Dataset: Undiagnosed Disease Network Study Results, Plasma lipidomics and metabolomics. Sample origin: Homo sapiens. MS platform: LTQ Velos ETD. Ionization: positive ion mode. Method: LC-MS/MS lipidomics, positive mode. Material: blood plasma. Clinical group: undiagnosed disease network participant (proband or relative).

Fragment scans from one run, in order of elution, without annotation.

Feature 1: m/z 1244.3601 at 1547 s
[m/z = 631.440, relInt = 23; m/z = 741.107, relInt = 16; m/z = 839.443, relInt = 20; m/z = 910.649, relInt = 17; m/z = 1087.363, relInt = 22; m/z = 1092.108, relInt = 19; m/z = 1160.997, relInt = 34; m/z = 1174.170, relInt = 65; m/z = 1189.972, relInt = 21; m/z = 1193.803, relInt = 23; m/z = 1206.163, relInt = 14; m/z = 1227.129, relInt = 100; m/z = 1228.012, relInt = 46; m/z = 1231.576, relInt = 26]

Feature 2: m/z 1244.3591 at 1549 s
[m/z = 896.000, relInt = 42; m/z = 989.002, relInt = 14; m/z = 1001.797, relInt = 71; m/z = 1004.039, relInt = 18; m/z = 1063.660, relInt = 10; m/z = 1111.675, relInt = 21; m/z = 1159.250, relInt = 54; m/z = 1171.712, relInt = 40; m/z = 1208.081, relInt = 21; m/z = 1209.215, relInt = 18; m/z = 1225.900, relInt = 68; m/z = 1226.866, relInt = 100]

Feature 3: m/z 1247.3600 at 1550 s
[m/z = 837.752, relInt = 33; m/z = 1006.165, relInt = 48; m/z = 1019.386, relInt = 79; m/z = 1108.931, relInt = 48; m/z = 1121.807, relInt = 87; m/z = 1145.211, relInt = 95; m/z = 1160.309, relInt = 30; m/z = 1162.319, relInt = 33; m/z = 1186.319, relInt = 56; m/z = 1187.639, relInt = 47; m/z = 1200.715, relInt = 100; m/z = 1207.062, relInt = 24; m/z = 1216.822, relInt = 43; m/z = 1230.075, relInt = 60]

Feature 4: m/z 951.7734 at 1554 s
[m/z = 184.073, relInt = 100; m/z = 368.762, relInt = 4; m/z = 376.836, relInt = 4; m/z = 513.097, relInt = 4; m/z = 591.002, relInt = 5; m/z = 629.360, relInt = 4]

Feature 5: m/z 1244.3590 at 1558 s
[m/z = 725.497, relInt = 19; m/z = 824.966, relInt = 34; m/z = 897.948, relInt = 32; m/z = 898.794, relInt = 32; m/z = 1156.979, relInt = 27; m/z = 1161.426, relInt = 20; m/z = 1172.301, relInt = 30; m/z = 1186.281, relInt = 33; m/z = 1188.354, relInt = 66; m/z = 1188.958, relInt = 41; m/z = 1203.769, relInt = 26; m/z = 1208.889, relInt = 61; m/z = 1228.214, relInt = 100; m/z = 1229.139, relInt = 49]

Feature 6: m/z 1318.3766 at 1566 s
[m/z = 691.757, relInt = 52; m/z = 774.797, relInt = 46; m/z = 897.839, relInt = 22; m/z = 973.127, relInt = 73; m/z = 1136.887, relInt = 79; m/z = 1152.286, relInt = 36; m/z = 1228.033, relInt = 75; m/z = 1257.225, relInt = 54; m/z = 1258.078, relInt = 100; m/z = 1261.325, relInt = 93; m/z = 1268.894, relInt = 59; m/z = 1301.115, relInt = 67; m/z = 1318.392, relInt = 79]

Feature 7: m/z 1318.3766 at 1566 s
[m/z = 542.633, relInt = 18; m/z = 838.834, relInt = 29; m/z = 898.789, relInt = 24; m/z = 1021.266, relInt = 34; m/z = 1101.109, relInt = 50; m/z = 1152.019, relInt = 24; m/z = 1208.045, relInt = 15; m/z = 1233.259, relInt = 39; m/z = 1258.120, relInt = 61; m/z = 1259.063, relInt = 12; m/z = 1259.788, relInt = 58; m/z = 1300.126, relInt = 100; m/z = 1300.967, relInt = 15; m/z = 1302.703, relInt = 60]

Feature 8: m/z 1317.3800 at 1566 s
[m/z = 1011.765, relInt = 30; m/z = 1111.062, relInt = 48; m/z = 1225.111, relInt = 46; m/z = 1232.181, relInt = 74; m/z = 1232.974, relInt = 53; m/z = 1257.619, relInt = 94; m/z = 1258.891, relInt = 51; m/z = 1260.271, relInt = 38; m/z = 1266.947, relInt = 34; m/z = 1279.456, relInt = 35; m/z = 1281.070, relInt = 31; m/z = 1281.934, relInt = 50; m/z = 1299.306, relInt = 100; m/z = 1300.083, relInt = 34]

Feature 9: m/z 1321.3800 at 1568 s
[m/z = 333.925, relInt = 100; m/z = 838.772, relInt = 65; m/z = 987.874, relInt = 33; m/z = 1036.642, relInt = 54; m/z = 1124.104, relInt = 39; m/z = 1171.038, relInt = 73; m/z = 1220.135, relInt = 48; m/z = 1226.395, relInt = 58; m/z = 1232.280, relInt = 57; m/z = 1240.193, relInt = 38; m/z = 1261.528, relInt = 45; m/z = 1275.520, relInt = 41; m/z = 1284.607, relInt = 72; m/z = 1302.838, relInt = 43]

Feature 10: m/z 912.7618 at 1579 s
[m/z = 601.565, relInt = 100; m/z = 613.510, relInt = 5; m/z = 877.775, relInt = 4; m/z = 895.746, relInt = 60]

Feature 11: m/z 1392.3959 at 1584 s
[m/z = 663.405, relInt = 12; m/z = 824.795, relInt = 26; m/z = 1080.311, relInt = 41; m/z = 1090.408, relInt = 29; m/z = 1091.736, relInt = 35; m/z = 1211.725, relInt = 100; m/z = 1260.131, relInt = 30; m/z = 1306.059, relInt = 23; m/z = 1332.895, relInt = 33; m/z = 1340.134, relInt = 18; m/z = 1346.287, relInt = 30; m/z = 1348.223, relInt = 16; m/z = 1356.937, relInt = 27; m/z = 1358.093, relInt = 20]

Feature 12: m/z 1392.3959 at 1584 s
[m/z = 1112.981, relInt = 23; m/z = 1220.177, relInt = 93; m/z = 1221.884, relInt = 78; m/z = 1225.158, relInt = 31; m/z = 1276.048, relInt = 47; m/z = 1297.142, relInt = 82; m/z = 1327.151, relInt = 29; m/z = 1328.393, relInt = 89; m/z = 1329.795, relInt = 100; m/z = 1334.660, relInt = 74; m/z = 1338.989, relInt = 19; m/z = 1350.335, relInt = 40; m/z = 1363.232, relInt = 33]

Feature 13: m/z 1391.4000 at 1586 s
[m/z = 338.248, relInt = 50; m/z = 514.115, relInt = 39; m/z = 598.455, relInt = 28; m/z = 871.180, relInt = 25; m/z = 1060.617, relInt = 40; m/z = 1217.811, relInt = 30; m/z = 1247.647, relInt = 25; m/z = 1261.149, relInt = 29; m/z = 1286.994, relInt = 61; m/z = 1302.723, relInt = 37; m/z = 1304.058, relInt = 33; m/z = 1309.418, relInt = 31; m/z = 1373.080, relInt = 32; m/z = 1373.916, relInt = 100]

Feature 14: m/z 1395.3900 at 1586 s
[m/z = 544.679, relInt = 61; m/z = 1089.873, relInt = 81; m/z = 1122.194, relInt = 52; m/z = 1125.823, relInt = 84; m/z = 1143.897, relInt = 39; m/z = 1165.389, relInt = 87; m/z = 1264.433, relInt = 22; m/z = 1275.751, relInt = 95; m/z = 1318.980, relInt = 68; m/z = 1336.350, relInt = 100; m/z = 1337.002, relInt = 63]

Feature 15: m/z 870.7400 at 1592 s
[m/z = 548.504, relInt = 7; m/z = 549.504, relInt = 6; m/z = 572.514, relInt = 7; m/z = 573.528, relInt = 13; m/z = 574.549, relInt = 13; m/z = 575.528, relInt = 19; m/z = 576.526, relInt = 17; m/z = 577.530, relInt = 18; m/z = 596.524, relInt = 8; m/z = 597.516, relInt = 13; m/z = 598.497, relInt = 6; m/z = 599.514, relInt = 9; m/z = 835.692, relInt = 9; m/z = 853.755, relInt = 100]

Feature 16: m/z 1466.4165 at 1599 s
[m/z = 691.716, relInt = 60; m/z = 827.955, relInt = 69; m/z = 838.618, relInt = 21; m/z = 1058.892, relInt = 14; m/z = 1098.808, relInt = 39; m/z = 1139.140, relInt = 68; m/z = 1390.250, relInt = 67; m/z = 1449.244, relInt = 32; m/z = 1450.279, relInt = 100]

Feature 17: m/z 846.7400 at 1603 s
[m/z = 546.522, relInt = 5; m/z = 547.497, relInt = 16; m/z = 548.508, relInt = 33; m/z = 549.496, relInt = 32; m/z = 574.514, relInt = 8; m/z = 575.499, relInt = 10; m/z = 599.537, relInt = 5; m/z = 600.564, relInt = 20; m/z = 601.548, relInt = 28; m/z = 603.533, relInt = 4; m/z = 811.752, relInt = 8; m/z = 829.014, relInt = 8; m/z = 829.779, relInt = 100]

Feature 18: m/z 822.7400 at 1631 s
[m/z = 521.487, relInt = 28; m/z = 522.464, relInt = 75; m/z = 523.462, relInt = 100; m/z = 524.471, relInt = 83; m/z = 525.460, relInt = 79; m/z = 547.488, relInt = 23; m/z = 548.486, relInt = 80; m/z = 549.481, relInt = 94; m/z = 550.498, relInt = 36; m/z = 551.490, relInt = 38; m/z = 576.508, relInt = 57; m/z = 577.507, relInt = 77; m/z = 605.530, relInt = 17; m/z = 805.703, relInt = 40]

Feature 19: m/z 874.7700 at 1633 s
[m/z = 573.457, relInt = 9; m/z = 574.500, relInt = 33; m/z = 575.519, relInt = 42; m/z = 576.505, relInt = 39; m/z = 577.487, relInt = 36; m/z = 600.509, relInt = 11; m/z = 601.513, relInt = 22; m/z = 602.504, relInt = 32; m/z = 603.505, relInt = 39; m/z = 839.732, relInt = 10; m/z = 856.894, relInt = 11; m/z = 857.742, relInt = 100]

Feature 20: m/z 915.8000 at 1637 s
[m/z = 585.541, relInt = 22; m/z = 609.578, relInt = 21; m/z = 611.658, relInt = 73; m/z = 612.638, relInt = 25; m/z = 623.509, relInt = 30; m/z = 633.552, relInt = 100; m/z = 635.562, relInt = 75; m/z = 637.633, relInt = 31; m/z = 645.625, relInt = 37; m/z = 647.598, relInt = 63; m/z = 659.568, relInt = 22; m/z = 673.655, relInt = 54; m/z = 898.159, relInt = 34; m/z = 898.909, relInt = 73]

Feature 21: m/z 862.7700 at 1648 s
[m/z = 561.525, relInt = 16; m/z = 562.499, relInt = 48; m/z = 563.492, relInt = 70; m/z = 564.511, relInt = 62; m/z = 565.499, relInt = 68; m/z = 576.474, relInt = 17; m/z = 577.507, relInt = 21; m/z = 588.512, relInt = 23; m/z = 589.491, relInt = 31; m/z = 601.527, relInt = 15; m/z = 602.512, relInt = 60; m/z = 603.483, relInt = 75; m/z = 827.698, relInt = 15; m/z = 845.760, relInt = 100]

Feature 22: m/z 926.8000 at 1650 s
[m/z = 576.537, relInt = 9; m/z = 577.531, relInt = 9; m/z = 578.544, relInt = 8; m/z = 602.552, relInt = 11; m/z = 603.551, relInt = 12; m/z = 604.549, relInt = 10; m/z = 605.585, relInt = 8; m/z = 626.560, relInt = 15; m/z = 627.532, relInt = 14; m/z = 628.563, relInt = 8; m/z = 652.571, relInt = 15; m/z = 653.553, relInt = 14; m/z = 908.807, relInt = 31; m/z = 909.820, relInt = 100]

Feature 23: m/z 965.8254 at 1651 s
[m/z = 597.417, relInt = 13; m/z = 619.638, relInt = 6; m/z = 644.566, relInt = 6; m/z = 667.641, relInt = 6; m/z = 687.666, relInt = 10; m/z = 880.914, relInt = 13; m/z = 904.862, relInt = 20; m/z = 905.755, relInt = 49; m/z = 906.796, relInt = 13; m/z = 907.888, relInt = 10; m/z = 947.189, relInt = 7; m/z = 947.949, relInt = 20; m/z = 948.881, relInt = 33; m/z = 965.834, relInt = 100]

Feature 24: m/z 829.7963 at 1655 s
[m/z = 95.085, relInt = 6; m/z = 109.101, relInt = 5; m/z = 225.221, relInt = 11; m/z = 272.296, relInt = 9; m/z = 523.472, relInt = 44; m/z = 570.546, relInt = 100]

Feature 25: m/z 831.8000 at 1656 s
[m/z = 523.452, relInt = 13; m/z = 524.473, relInt = 36; m/z = 525.448, relInt = 37; m/z = 570.569, relInt = 27; m/z = 571.577, relInt = 94; m/z = 572.499, relInt = 100; m/z = 575.512, relInt = 4; m/z = 814.768, relInt = 11]

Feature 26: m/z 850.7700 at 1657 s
[m/z = 549.485, relInt = 33; m/z = 550.485, relInt = 100; m/z = 551.454, relInt = 100; m/z = 575.529, relInt = 11; m/z = 576.518, relInt = 41; m/z = 577.478, relInt = 51; m/z = 578.497, relInt = 29; m/z = 579.491, relInt = 31; m/z = 603.545, relInt = 7; m/z = 604.527, relInt = 26; m/z = 605.527, relInt = 35; m/z = 833.719, relInt = 29]

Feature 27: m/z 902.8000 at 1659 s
[m/z = 601.578, relInt = 30; m/z = 602.605, relInt = 93; m/z = 603.569, relInt = 100; m/z = 604.574, relInt = 36; m/z = 605.574, relInt = 34; m/z = 867.822, relInt = 9; m/z = 884.833, relInt = 12; m/z = 885.831, relInt = 84]

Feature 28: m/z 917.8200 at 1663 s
[m/z = 543.523, relInt = 40; m/z = 611.592, relInt = 41; m/z = 613.453, relInt = 63; m/z = 621.765, relInt = 48; m/z = 623.470, relInt = 68; m/z = 625.500, relInt = 60; m/z = 635.694, relInt = 91; m/z = 637.529, relInt = 39; m/z = 647.693, relInt = 100; m/z = 657.789, relInt = 36; m/z = 661.702, relInt = 42; m/z = 899.075, relInt = 37; m/z = 900.016, relInt = 48; m/z = 900.997, relInt = 84]

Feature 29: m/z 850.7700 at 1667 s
[m/z = 549.486, relInt = 10; m/z = 550.494, relInt = 26; m/z = 551.503, relInt = 47; m/z = 552.504, relInt = 65; m/z = 553.489, relInt = 61; m/z = 575.504, relInt = 20; m/z = 576.501, relInt = 76; m/z = 577.480, relInt = 100; m/z = 578.471, relInt = 13; m/z = 579.492, relInt = 19; m/z = 604.517, relInt = 7; m/z = 605.619, relInt = 8; m/z = 833.751, relInt = 15]

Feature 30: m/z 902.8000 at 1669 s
[m/z = 577.546, relInt = 4; m/z = 578.546, relInt = 6; m/z = 579.587, relInt = 6; m/z = 600.591, relInt = 9; m/z = 601.593, relInt = 24; m/z = 602.594, relInt = 54; m/z = 603.588, relInt = 67; m/z = 604.564, relInt = 32; m/z = 605.567, relInt = 33; m/z = 628.601, relInt = 7; m/z = 629.609, relInt = 9; m/z = 867.845, relInt = 13; m/z = 884.996, relInt = 10; m/z = 885.839, relInt = 100]

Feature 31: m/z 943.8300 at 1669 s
[m/z = 575.635, relInt = 25; m/z = 613.620, relInt = 49; m/z = 614.632, relInt = 30; m/z = 615.683, relInt = 26; m/z = 639.637, relInt = 40; m/z = 640.666, relInt = 50; m/z = 647.467, relInt = 37; m/z = 648.555, relInt = 26; m/z = 661.521, relInt = 96; m/z = 662.638, relInt = 45; m/z = 673.631, relInt = 74; m/z = 674.630, relInt = 29; m/z = 925.956, relInt = 100; m/z = 926.894, relInt = 51]

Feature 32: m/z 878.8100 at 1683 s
[m/z = 577.619, relInt = 28; m/z = 578.595, relInt = 100; m/z = 579.549, relInt = 94; m/z = 603.610, relInt = 16; m/z = 604.603, relInt = 54; m/z = 605.585, relInt = 57; m/z = 861.739, relInt = 28]

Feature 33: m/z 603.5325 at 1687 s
[m/z = 135.071, relInt = 10; m/z = 149.104, relInt = 8; m/z = 163.094, relInt = 4; m/z = 247.225, relInt = 25; m/z = 265.202, relInt = 100; m/z = 321.250, relInt = 20; m/z = 339.270, relInt = 33; m/z = 529.487, relInt = 17; m/z = 547.541, relInt = 4; m/z = 603.528, relInt = 84]

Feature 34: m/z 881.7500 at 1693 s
[m/z = 577.607, relInt = 11; m/z = 597.516, relInt = 9; m/z = 599.537, relInt = 100; m/z = 600.527, relInt = 8; m/z = 601.534, relInt = 6; m/z = 603.562, relInt = 9; m/z = 625.545, relInt = 80; m/z = 626.536, relInt = 7]

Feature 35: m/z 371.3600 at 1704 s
[m/z = 161.125, relInt = 29; m/z = 190.167, relInt = 28; m/z = 204.179, relInt = 29; m/z = 216.189, relInt = 40; m/z = 230.199, relInt = 32; m/z = 234.230, relInt = 32; m/z = 243.222, relInt = 39; m/z = 244.219, relInt = 100; m/z = 245.226, relInt = 29; m/z = 258.232, relInt = 47; m/z = 259.256, relInt = 35; m/z = 260.256, relInt = 57; m/z = 274.261, relInt = 44; m/z = 288.286, relInt = 49]

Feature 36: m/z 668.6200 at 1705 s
[m/z = 369.348, relInt = 30; m/z = 370.354, relInt = 100; m/z = 371.360, relInt = 51; m/z = 651.743, relInt = 10]

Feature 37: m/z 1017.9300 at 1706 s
[m/z = 369.281, relInt = 100; m/z = 493.388, relInt = 9; m/z = 565.542, relInt = 7; m/z = 647.555, relInt = 27; m/z = 649.577, relInt = 55; m/z = 729.599, relInt = 5]

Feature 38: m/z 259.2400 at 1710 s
[m/z = 95.071, relInt = 15; m/z = 119.048, relInt = 14; m/z = 133.088, relInt = 42; m/z = 135.146, relInt = 16; m/z = 147.056, relInt = 77; m/z = 149.179, relInt = 27; m/z = 161.108, relInt = 36; m/z = 163.129, relInt = 30; m/z = 175.113, relInt = 43; m/z = 177.092, relInt = 20; m/z = 189.129, relInt = 49; m/z = 203.132, relInt = 100; m/z = 217.136, relInt = 17; m/z = 231.187, relInt = 14]

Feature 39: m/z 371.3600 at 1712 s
[m/z = 148.111, relInt = 43; m/z = 162.191, relInt = 48; m/z = 190.179, relInt = 37; m/z = 204.191, relInt = 43; m/z = 216.181, relInt = 40; m/z = 234.215, relInt = 51; m/z = 244.227, relInt = 100; m/z = 245.215, relInt = 65; m/z = 258.236, relInt = 46; m/z = 259.267, relInt = 57; m/z = 260.281, relInt = 53; m/z = 261.240, relInt = 48; m/z = 288.302, relInt = 43; m/z = 289.306, relInt = 46]

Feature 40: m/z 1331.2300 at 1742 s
[m/z = 395.398, relInt = 6; m/z = 508.354, relInt = 10; m/z = 673.654, relInt = 100; m/z = 680.666, relInt = 62; m/z = 938.910, relInt = 11; m/z = 1188.610, relInt = 17; m/z = 1239.536, relInt = 9; m/z = 1255.082, relInt = 5; m/z = 1267.785, relInt = 26; m/z = 1272.113, relInt = 12; m/z = 1282.120, relInt = 7; m/z = 1287.248, relInt = 9; m/z = 1302.426, relInt = 10; m/z = 1313.492, relInt = 25]

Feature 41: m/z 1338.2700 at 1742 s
[m/z = 680.785, relInt = 100; m/z = 681.630, relInt = 22; m/z = 989.943, relInt = 16; m/z = 1036.924, relInt = 30; m/z = 1110.863, relInt = 36; m/z = 1139.233, relInt = 19; m/z = 1183.993, relInt = 42; m/z = 1223.000, relInt = 17; m/z = 1278.436, relInt = 18; m/z = 1280.351, relInt = 28; m/z = 1292.453, relInt = 19; m/z = 1294.154, relInt = 30; m/z = 1295.556, relInt = 20; m/z = 1303.125, relInt = 19]

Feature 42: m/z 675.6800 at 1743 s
[m/z = 305.185, relInt = 72; m/z = 306.199, relInt = 100; m/z = 307.280, relInt = 37; m/z = 369.294, relInt = 22; m/z = 370.332, relInt = 7; m/z = 371.336, relInt = 5]

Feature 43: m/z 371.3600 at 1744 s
[m/z = 162.207, relInt = 37; m/z = 190.157, relInt = 42; m/z = 204.145, relInt = 35; m/z = 216.153, relInt = 44; m/z = 230.162, relInt = 36; m/z = 234.215, relInt = 37; m/z = 243.198, relInt = 49; m/z = 244.182, relInt = 100; m/z = 245.187, relInt = 39; m/z = 258.193, relInt = 63; m/z = 259.228, relInt = 43; m/z = 260.230, relInt = 61; m/z = 274.240, relInt = 44; m/z = 288.266, relInt = 49]

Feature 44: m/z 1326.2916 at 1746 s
[m/z = 675.796, relInt = 100; m/z = 748.819, relInt = 57; m/z = 1242.054, relInt = 18; m/z = 1268.059, relInt = 21; m/z = 1279.295, relInt = 76; m/z = 1287.623, relInt = 55; m/z = 1310.139, relInt = 32]

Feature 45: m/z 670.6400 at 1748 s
[m/z = 303.236, relInt = 65; m/z = 311.373, relInt = 4; m/z = 369.391, relInt = 46; m/z = 370.417, relInt = 100; m/z = 371.350, relInt = 87; m/z = 491.277, relInt = 8; m/z = 547.256, relInt = 4; m/z = 583.445, relInt = 7; m/z = 585.869, relInt = 5; m/z = 596.268, relInt = 5; m/z = 654.019, relInt = 6]

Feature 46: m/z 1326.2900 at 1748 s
[m/z = 673.629, relInt = 100; m/z = 674.672, relInt = 68; m/z = 675.719, relInt = 21; m/z = 978.975, relInt = 10; m/z = 1044.386, relInt = 22; m/z = 1081.979, relInt = 10; m/z = 1197.885, relInt = 22; m/z = 1222.130, relInt = 63; m/z = 1268.225, relInt = 24; m/z = 1273.230, relInt = 26; m/z = 1280.760, relInt = 30]

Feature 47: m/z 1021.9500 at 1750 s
[m/z = 369.301, relInt = 71; m/z = 370.267, relInt = 100; m/z = 371.344, relInt = 37; m/z = 650.560, relInt = 25; m/z = 651.617, relInt = 22; m/z = 652.604, relInt = 47; m/z = 653.559, relInt = 33; m/z = 690.454, relInt = 11; m/z = 691.583, relInt = 15; m/z = 732.672, relInt = 18; m/z = 733.638, relInt = 21; m/z = 738.659, relInt = 25; m/z = 739.642, relInt = 42; m/z = 745.743, relInt = 10]

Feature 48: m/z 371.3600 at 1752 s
[m/z = 148.073, relInt = 47; m/z = 162.138, relInt = 74; m/z = 204.207, relInt = 67; m/z = 230.221, relInt = 51; m/z = 234.262, relInt = 58; m/z = 235.262, relInt = 47; m/z = 244.222, relInt = 100; m/z = 245.245, relInt = 91; m/z = 258.234, relInt = 69; m/z = 259.251, relInt = 58; m/z = 260.253, relInt = 68; m/z = 275.254, relInt = 46; m/z = 288.257, relInt = 65; m/z = 289.287, relInt = 61]

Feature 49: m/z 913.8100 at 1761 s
[m/z = 599.564, relInt = 4; m/z = 600.536, relInt = 9; m/z = 601.613, relInt = 9; m/z = 606.590, relInt = 6; m/z = 608.615, relInt = 3; m/z = 627.608, relInt = 24; m/z = 628.576, relInt = 55; m/z = 629.575, relInt = 30; m/z = 630.566, relInt = 27; m/z = 631.628, relInt = 6; m/z = 655.581, relInt = 4; m/z = 656.611, relInt = 10; m/z = 657.615, relInt = 6; m/z = 913.799, relInt = 100]

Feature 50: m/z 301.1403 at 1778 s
[m/z = 129.102, relInt = 40; m/z = 177.090, relInt = 44; m/z = 186.192, relInt = 24; m/z = 189.210, relInt = 24; m/z = 190.005, relInt = 40; m/z = 219.159, relInt = 53; m/z = 226.807, relInt = 32; m/z = 240.258, relInt = 36; m/z = 242.824, relInt = 31; m/z = 245.018, relInt = 76; m/z = 255.210, relInt = 36; m/z = 256.271, relInt = 29; m/z = 273.175, relInt = 31; m/z = 283.210, relInt = 100]

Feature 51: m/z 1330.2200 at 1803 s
[m/z = 675.671, relInt = 39; m/z = 676.675, relInt = 100; m/z = 677.658, relInt = 43; m/z = 1268.063, relInt = 8; m/z = 1270.161, relInt = 5; m/z = 1272.461, relInt = 5; m/z = 1286.555, relInt = 4; m/z = 1311.855, relInt = 4; m/z = 1312.696, relInt = 4]

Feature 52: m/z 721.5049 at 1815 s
[m/z = 353.243, relInt = 56; m/z = 397.214, relInt = 60; m/z = 571.213, relInt = 37; m/z = 597.509, relInt = 65; m/z = 623.645, relInt = 35; m/z = 636.352, relInt = 89; m/z = 637.086, relInt = 38; m/z = 639.369, relInt = 79; m/z = 653.253, relInt = 40; m/z = 654.028, relInt = 36; m/z = 661.241, relInt = 100; m/z = 702.933, relInt = 40; m/z = 703.586, relInt = 75; m/z = 704.499, relInt = 40]

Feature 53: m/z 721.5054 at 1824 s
[m/z = 352.129, relInt = 62; m/z = 353.227, relInt = 59; m/z = 397.374, relInt = 32; m/z = 597.464, relInt = 89; m/z = 636.160, relInt = 100; m/z = 639.138, relInt = 71; m/z = 640.151, relInt = 61; m/z = 653.135, relInt = 52; m/z = 654.075, relInt = 48; m/z = 661.342, relInt = 100; m/z = 662.264, relInt = 39; m/z = 663.311, relInt = 91; m/z = 702.663, relInt = 47; m/z = 703.732, relInt = 68]

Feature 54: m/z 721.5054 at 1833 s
[m/z = 397.290, relInt = 36; m/z = 595.341, relInt = 45; m/z = 597.474, relInt = 100; m/z = 635.277, relInt = 91; m/z = 636.335, relInt = 49; m/z = 637.055, relInt = 70; m/z = 639.193, relInt = 92; m/z = 640.262, relInt = 52; m/z = 653.031, relInt = 38; m/z = 661.406, relInt = 89; m/z = 662.579, relInt = 39; m/z = 663.456, relInt = 52; m/z = 703.274, relInt = 73; m/z = 704.612, relInt = 48]

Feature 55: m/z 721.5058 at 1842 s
[m/z = 597.502, relInt = 100; m/z = 616.423, relInt = 24; m/z = 636.409, relInt = 56; m/z = 637.355, relInt = 25; m/z = 639.140, relInt = 67; m/z = 640.115, relInt = 39; m/z = 652.961, relInt = 36; m/z = 653.995, relInt = 24; m/z = 661.279, relInt = 51; m/z = 662.282, relInt = 35; m/z = 663.392, relInt = 61; m/z = 702.805, relInt = 68; m/z = 703.646, relInt = 46; m/z = 704.645, relInt = 35]

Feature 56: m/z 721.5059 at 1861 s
[m/z = 397.348, relInt = 26; m/z = 571.408, relInt = 35; m/z = 595.475, relInt = 32; m/z = 597.598, relInt = 76; m/z = 636.047, relInt = 28; m/z = 637.216, relInt = 70; m/z = 639.191, relInt = 100; m/z = 640.246, relInt = 35; m/z = 653.116, relInt = 39; m/z = 661.499, relInt = 99; m/z = 663.454, relInt = 77; m/z = 677.290, relInt = 26; m/z = 702.682, relInt = 28; m/z = 703.765, relInt = 67]

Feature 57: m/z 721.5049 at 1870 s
[m/z = 578.559, relInt = 35; m/z = 597.513, relInt = 90; m/z = 623.680, relInt = 35; m/z = 635.604, relInt = 39; m/z = 636.411, relInt = 95; m/z = 639.257, relInt = 70; m/z = 640.069, relInt = 31; m/z = 653.178, relInt = 58; m/z = 661.405, relInt = 73; m/z = 663.560, relInt = 68; m/z = 675.410, relInt = 34; m/z = 702.599, relInt = 34; m/z = 703.705, relInt = 100; m/z = 704.738, relInt = 50]

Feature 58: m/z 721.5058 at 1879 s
[m/z = 353.205, relInt = 35; m/z = 595.290, relInt = 31; m/z = 597.544, relInt = 43; m/z = 636.099, relInt = 78; m/z = 637.111, relInt = 50; m/z = 639.053, relInt = 61; m/z = 639.878, relInt = 40; m/z = 653.212, relInt = 31; m/z = 654.394, relInt = 31; m/z = 661.484, relInt = 100; m/z = 663.220, relInt = 86; m/z = 664.071, relInt = 33; m/z = 702.732, relInt = 33; m/z = 703.702, relInt = 76]

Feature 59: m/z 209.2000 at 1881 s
[m/z = 139.057, relInt = 10; m/z = 149.029, relInt = 100; m/z = 167.105, relInt = 46; m/z = 182.190, relInt = 8; m/z = 189.954, relInt = 7; m/z = 190.997, relInt = 91]

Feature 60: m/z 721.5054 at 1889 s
[m/z = 351.238, relInt = 30; m/z = 397.340, relInt = 36; m/z = 585.184, relInt = 28; m/z = 597.618, relInt = 75; m/z = 635.614, relInt = 40; m/z = 636.433, relInt = 60; m/z = 639.241, relInt = 66; m/z = 640.122, relInt = 28; m/z = 653.144, relInt = 57; m/z = 661.436, relInt = 72; m/z = 663.495, relInt = 83; m/z = 702.760, relInt = 52; m/z = 703.740, relInt = 100; m/z = 704.477, relInt = 25]
